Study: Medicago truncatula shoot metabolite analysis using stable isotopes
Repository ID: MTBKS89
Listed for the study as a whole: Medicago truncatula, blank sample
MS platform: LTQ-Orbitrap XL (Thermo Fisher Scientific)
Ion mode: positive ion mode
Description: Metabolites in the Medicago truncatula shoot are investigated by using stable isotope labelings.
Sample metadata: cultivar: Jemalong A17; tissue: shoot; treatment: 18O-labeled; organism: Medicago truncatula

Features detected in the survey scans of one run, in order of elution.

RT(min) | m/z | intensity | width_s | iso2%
25.60 | 587.262 | 2.8e5 | 10 | -
25.60 | 253.144 | 2.8e5 | 11 | -
25.60 | 1150.591 | 2.5e5 | 9 | -
25.60 | 586.259 | 2.4e5 | 10 | -
25.60 | 271.154 | 2.3e5 | 11 | -
25.60 | 457.207 | 2.3e5 | 11 | -
25.60 | 1270.606 | 2.1e5 | 9 | -
25.60 | 488.259 | 1.9e5 | 11 | -
25.60 | 235.133 | 1.7e5 | 11 | -
25.60 | 1129.556 | 1.7e5 | 10 | -
25.60 | 585.257 | 1.6e5 | 9 | -
25.60 | 1148.587 | 1.5e5 | 9 | -
25.60 | 493.215 | 1.4e5 | 11 | -
25.60 | 1157.551 | 1.4e5 | 9 | -
25.60 | 633.301 | 1.4e5 | 9 | -
25.60 | 471.171 | 1.3e5 | 8 | -
25.60 | 420.223 | 1.1e5 | 9 | -
25.64 | 438.222 | 4.7e5 | 9 | 15
25.64 | 191.143 | 3.6e5 | 11 | -
25.64 | 481.194 | 3.0e5 | 11 | -
25.64 | 476.238 | 2.4e5 | 11 | 33
25.64 | 443.178 | 2.2e5 | 9 | -
25.64 | 135.117 | 1.5e5 | 9 | -
25.64 | 421.196 | 1.4e5 | 9 | -
25.64 | 249.061 | 1.4e5 | 9 | -
25.64 | 207.060 | 1.2e5 | 13 | -
25.64 | 439.197 | 1.2e5 | 9 | -
25.64 | 230.075 | 1.2e5 | 9 | -
25.71 | 473.327 | 6.4e5 | 9 | -
25.71 | 1127.490 | 4.4e5 | 9 | -
25.71 | 1119.538 | 4.2e5 | 11 | 27
25.71 | 419.134 | 3.7e5 | 9 | -
25.71 | 501.322 | 3.4e5 | 9 | -
25.71 | 478.254 | 3.1e5 | 11 | -
25.71 | 677.354 | 3.1e5 | 9 | -
25.71 | 827.407 | 3.0e5 | 9 | -
25.71 | 592.744 | 2.5e5 | 9 | -
25.71 | 579.246 | 2.3e5 | 11 | -
25.71 | 987.495 | 2.3e5 | 9 | 26
25.71 | 483.209 | 2.0e5 | 9 | -
